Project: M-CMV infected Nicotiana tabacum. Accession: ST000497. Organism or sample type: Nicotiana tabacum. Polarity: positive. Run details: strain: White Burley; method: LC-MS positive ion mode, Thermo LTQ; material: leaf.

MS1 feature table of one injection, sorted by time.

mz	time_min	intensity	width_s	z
755.8	5.26	1.7e4	4	-
536.1	5.26	1.6e4	4	-
808.7	5.26	1.5e4	4	1
775.8	5.26	1.3e4	8	-
590.5	5.26	1.2e4	4	-
838.0	5.26	1.2e4	6	-
789.8	5.26	1.2e4	9	-
954.9	5.26	1.1e4	5	-
306.2	5.27	2.7e4	2	-
973.3	5.27	2.7e4	2	-
307.2	5.27	2.3e4	5	-
477.6	5.27	2.3e4	3	-
739.5	5.27	2.0e4	7	-
865.1	5.27	1.4e4	5	-
262.2	5.27	1.4e4	8	-
785.7	5.27	1.3e4	2	-
928.8	5.27	1.1e4	4	-
883.0	5.28	2.4e4	4	-
355.3	5.28	2.3e4	6	-
738.9	5.28	1.5e4	4	-
951.4	5.28	1.3e4	5	1
636.6	5.28	1.3e4	10	-
536.8	5.28	1.3e4	3	-
768.4	5.29	5.8e4	13	1
976.4	5.29	1.7e4	3	-
356.3	5.29	1.6e4	3	-
369.4	5.29	1.5e4	6	-
638.9	5.29	1.4e4	3	-
871.6	5.29	1.3e4	5	-
794.6	5.29	1.2e4	5	-
586.3	5.29	1.2e4	5	-
553.5	5.29	1.1e4	3	-
675.5	5.29	5.0e4	4	1
880.4	5.29	2.8e4	7	-
904.0	5.29	1.7e4	6	-
372.3	5.29	1.7e4	7	-
642.5	5.29	1.7e4	3	-
494.8	5.29	1.6e4	3	-
957.8	5.29	1.6e4	2	-
910.8	5.29	1.6e4	6	-
714.6	5.29	1.5e4	4	-
267.3	5.29	1.4e4	11	-
713.7	5.29	1.4e4	4	-
913.7	5.29	1.3e4	6	-
834.5	5.29	1.3e4	4	1
930.0	5.29	1.3e4	11	-
527.8	5.30	5.3e4	1	-
334.3	5.30	3.1e4	2	-
920.8	5.30	2.0e4	5	-
730.9	5.30	1.6e4	2	-
767.4	5.30	1.5e4	4	-
627.6	5.30	1.5e4	12	-
840.9	5.30	1.3e4	10	-
969.0	5.30	1.3e4	4	-
122.2	5.30	1.3e4	10	-
429.4	5.30	1.3e4	4	-
633.5	5.30	1.2e4	4	-
734.8	5.30	1.2e4	2	-
494.5	5.30	1.2e4	4	-
733.9	5.30	1.1e4	4	-
897.9	5.30	1.1e4	7	-
575.2	5.30	1.1e4	4	-
227.1	5.31	2.6e4	11	-
919.9	5.31	1.5e4	2	-
282.4	5.31	1.1e4	5	-
872.9	5.31	1.1e4	3	-
743.5	5.31	3.9e4	2	1
738.2	5.31	2.0e4	3	-
831.9	5.31	1.3e4	5	-
586.7	5.31	1.1e4	8	-
327.4	5.32	5.3e4	2	-
296.2	5.32	4.3e4	6	-
618.5	5.32	3.8e4	2	-
619.4	5.32	3.1e4	2	1
572.3	5.32	2.9e4	3	-
583.5	5.32	2.2e4	4	-
905.9	5.32	1.7e4	3	-
691.0	5.32	1.4e4	3	-
294.3	5.33	4.3e4	2	-
149.1	5.33	4.0e4	3	-
577.2	5.33	3.7e4	2	-
503.6	5.33	1.9e4	3	-
497.5	5.33	1.4e4	2	-
711.3	5.33	1.2e4	3	-
788.9	5.33	1.1e4	7	-
996.7	5.33	1.1e4	6	-
522.8	5.33	3.7e4	2	1
687.6	5.33	3.2e4	2	1
634.6	5.33	1.7e4	3	-
649.5	5.33	1.1e4	5	-
310.4	5.34	4.0e4	2	-
832.7	5.34	2.8e4	7	-
878.1	5.34	2.2e4	4	-
859.2	5.34	1.5e4	4	-
625.6	5.34	1.5e4	7	-
631.1	5.34	1.1e4	3	-
673.6	5.35	3.4e4	2	-
334.2	5.35	2.9e4	2	-
854.9	5.35	2.5e4	6	1
864.6	5.35	1.6e4	4	-
